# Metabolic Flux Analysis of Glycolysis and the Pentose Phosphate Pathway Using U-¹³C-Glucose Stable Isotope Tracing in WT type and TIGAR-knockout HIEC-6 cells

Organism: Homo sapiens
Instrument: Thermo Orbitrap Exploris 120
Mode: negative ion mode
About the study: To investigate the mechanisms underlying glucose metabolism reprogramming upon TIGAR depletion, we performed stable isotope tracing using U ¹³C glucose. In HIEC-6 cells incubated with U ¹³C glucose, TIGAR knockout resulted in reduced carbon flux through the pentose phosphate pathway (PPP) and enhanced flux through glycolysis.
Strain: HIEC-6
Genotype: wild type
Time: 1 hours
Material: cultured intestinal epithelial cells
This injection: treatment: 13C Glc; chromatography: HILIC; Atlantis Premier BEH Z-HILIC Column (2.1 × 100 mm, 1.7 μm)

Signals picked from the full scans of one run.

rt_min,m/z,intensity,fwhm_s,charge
0.04,234.976,1.1e6,1,-
0.04,114.934,5.1e5,3,-
0.06,168.989,6.8e5,4,-
0.08,234.976,1.1e6,8,-
0.08,114.934,5.1e5,9,-
0.09,117.929,1.1e6,4,-
0.11,142.925,3.4e5,3,-
0.13,118.927,3.0e5,9,-
0.14,194.906,1.7e6,4,-
0.15,146.966,6.4e5,7,-
0.15,159.939,5.2e5,6,-
0.15,117.929,1.1e6,4,-
0.15,168.989,7.1e5,6,-
0.15,167.835,1.7e5,2,-
0.16,141.017,1.1e6,10,-
0.20,146.966,6.5e5,4,-
0.20,144.866,2.7e5,6,-
0.20,190.859,2.4e5,8,-
0.23,118.927,2.6e5,1,-
0.23,168.989,7.3e5,8,-
0.24,117.929,1.1e6,3,-
0.24,159.939,5.2e5,3,-
0.24,114.934,5.0e5,5,-
0.25,234.976,1.1e6,5,-
0.25,114.949,2.5e5,3,-
0.26,118.927,2.9e5,3,-
0.27,141.017,1.0e6,8,-
0.29,92.928,2.3e5,4,-
0.29,114.934,4.9e5,2,-
0.30,144.866,2.4e5,4,-
0.31,146.966,6.4e5,6,-
0.31,159.939,5.2e5,2,-
0.32,117.929,1.1e6,3,-
0.32,114.934,5.1e5,2,-
0.32,154.947,2.2e5,4,-
0.34,159.939,6.7e5,8,-
0.34,142.925,4.2e5,21,-
0.34,433.140,4.7e5,2,1
0.34,573.208,2.4e5,2,-
0.34,211.929,2.2e5,6,-
0.34,192.856,2.0e5,12,-
0.34,149.010,1.9e5,2,-
0.34,117.929,1.7e6,4,-
0.34,860.535,1.4e6,2,1
0.34,388.155,1.3e6,2,1
0.34,489.278,5.9e5,2,1
0.34,483.223,5.7e5,2,1
0.34,848.535,5.2e5,2,1
0.34,567.286,4.5e5,2,1
0.34,343.170,3.8e5,2,1
0.34,555.286,3.3e5,1,1
0.34,819.518,2.4e5,2,1
0.34,839.486,2.0e5,2,-
0.34,420.250,1.6e5,2,-
0.35,457.226,1.7e6,2,1
0.35,434.266,1.2e6,2,1
0.35,410.222,1.1e6,2,1
0.35,865.502,6.8e5,2,1
0.35,585.208,3.6e5,2,1
0.35,404.150,3.5e5,3,-
0.35,91.022,3.5e5,4,-
0.35,375.242,3.5e5,2,-
0.35,277.166,3.5e5,2,-
0.35,205.160,2.9e5,2,-
0.35,201.025,2.4e5,8,-
0.35,381.247,1.8e5,2,-
0.35,455.191,9.6e5,2,1
0.35,146.863,4.1e5,2,-
0.35,301.166,3.8e5,2,-
0.35,367.231,2.2e5,2,-
0.35,299.026,1.8e5,1,-
0.36,163.840,1.6e6,3,-
0.36,165.837,1.5e6,3,-
0.36,114.934,8.2e5,2,-
0.36,167.834,5.5e5,2,-
0.36,311.296,4.7e5,2,1
0.36,118.927,4.4e5,5,-
0.36,114.949,4.0e5,5,-
0.36,413.197,3.3e5,2,-
0.36,192.856,3.1e5,1,-
0.36,454.195,2.9e5,2,-
0.36,421.203,2.8e5,3,-
0.36,353.216,2.8e5,2,-
0.36,447.270,2.4e5,2,-
0.36,529.120,2.3e5,2,-
0.36,427.200,2.0e5,2,-
0.36,293.180,1.2e6,2,-
0.36,144.866,6.9e5,2,-
0.36,190.859,6.2e5,2,-
0.36,211.134,5.0e5,2,-
0.36,309.280,4.8e5,3,-
0.36,132.900,4.7e5,6,-
0.36,327.191,4.2e5,3,-
0.36,697.468,2.2e5,2,-
0.36,465.102,2.1e5,1,-
0.36,449.174,2.0e5,2,-
0.36,641.572,1.7e5,1,-
0.36,212.075,1.6e5,2,-
0.37,658.517,1.7e6,2,1
0.37,135.895,1.1e6,6,1
0.37,613.541,6.2e5,2,1
0.37,225.025,5.0e5,5,-
0.37,656.501,4.5e5,2,1
0.37,425.110,3.7e5,3,-
0.37,700.436,3.3e5,2,-
0.37,381.241,2.8e5,3,-
0.37,439.125,2.7e5,3,-
0.37,297.280,2.7e5,2,-
0.37,460.224,2.6e5,3,-
0.37,714.452,2.5e5,2,1
0.37,250.145,2.5e5,5,-
0.37,383.143,2.4e5,2,-
0.37,317.139,1.7e5,2,-
0.37,239.060,1.0e6,7,-
0.37,305.249,8.2e5,3,1
0.37,363.252,6.9e5,3,-
0.37,669.437,4.9e5,2,-
0.37,101.061,3.5e5,9,-
0.37,224.032,2.8e5,4,-
0.37,865.579,2.6e5,3,-
0.37,289.087,2.6e5,2,-
0.37,383.190,2.0e5,4,-
0.37,824.581,1.8e5,1,-
0.38,866.592,1.0e6,3,1
0.38,155.027,7.1e5,1,-
0.38,341.270,6.4e5,2,1
0.38,585.510,5.5e5,2,-
0.38,845.610,5.2e5,4,1
0.38,432.192,4.8e5,3,-
0.38,161.914,4.0e5,16,-
0.38,353.200,4.0e5,3,-
0.38,892.607,3.4e5,2,1
0.38,183.012,3.2e5,1,-
0.38,410.162,3.1e5,3,-
0.38,307.264,2.7e5,3,-
0.38,395.244,2.5e5,3,-
0.38,295.264,2.3e5,4,-
0.38,607.064,2.0e5,4,-
0.38,489.213,1.8e5,4,-
0.38,890.592,1.7e5,1,-
0.38,301.217,1.7e6,3,1
0.38,309.175,6.6e5,2,-
0.38,277.217,5.5e5,3,-
0.38,411.094,5.3e5,2,-
0.38,561.486,5.0e5,2,1
0.38,768.518,4.9e5,3,1
0.38,355.158,3.8e5,3,-
0.38,748.528,3.5e5,4,-
0.38,450.359,3.2e5,3,1
0.38,686.420,3.1e5,2,-
0.38,538.411,2.9e5,2,-
0.38,310.178,2.4e5,2,-
0.38,628.412,2.3e5,2,-
0.38,120.032,2.3e5,33,-
0.38,340.210,2.2e5,3,-
0.38,153.869,1.8e5,2,-
0.38,249.150,1.4e6,2,1
0.38,201.071,1.0e6,4,1
0.38,184.984,9.8e5,2,-
0.38,533.455,6.4e5,3,1
0.38,323.169,5.1e5,3,-
0.38,838.560,4.9e5,3,1
0.38,804.576,4.4e5,3,1
0.38,407.187,4.4e5,3,-
0.38,353.210,4.3e5,3,-
0.38,166.051,4.0e5,1,-
0.38,396.146,3.5e5,3,-
0.38,431.195,3.4e5,4,-
0.38,461.294,3.3e5,3,-
0.38,321.220,2.8e5,2,-
0.38,794.534,2.5e5,4,-
0.38,373.045,2.4e5,4,-
0.38,347.204,2.1e5,2,-
0.38,830.591,2.0e5,4,1
0.38,514.196,1.7e5,4,-
0.39,299.202,1.2e6,2,1
0.39,844.607,1.2e6,3,-
0.39,770.534,1.2e6,4,1
0.39,840.576,8.3e5,4,1
0.39,842.592,6.2e5,3,1
0.39,370.279,5.8e5,3,-
0.39,393.172,5.4e5,3,1
0.39,814.560,5.0e5,3,1
0.39,864.576,4.9e5,4,-
0.39,193.087,4.7e5,2,-
0.39,796.549,3.7e5,2,-
0.39,422.328,3.4e5,2,-
0.39,762.529,3.0e5,3,-
0.39,419.239,2.5e5,5,-
0.39,313.192,2.3e5,4,-
0.39,433.332,2.3e5,4,-
0.39,397.227,2.1e5,3,-
0.39,356.263,1.9e5,4,-
0.39,158.061,1.9e5,2,-
0.39,130.087,1.7e5,3,-
0.39,323.220,1.7e5,4,-
0.39,589.390,1.6e5,1,-
0.39,722.534,7.7e5,4,-
0.39,788.544,6.0e5,3,1
0.39,720.518,3.6e5,2,1
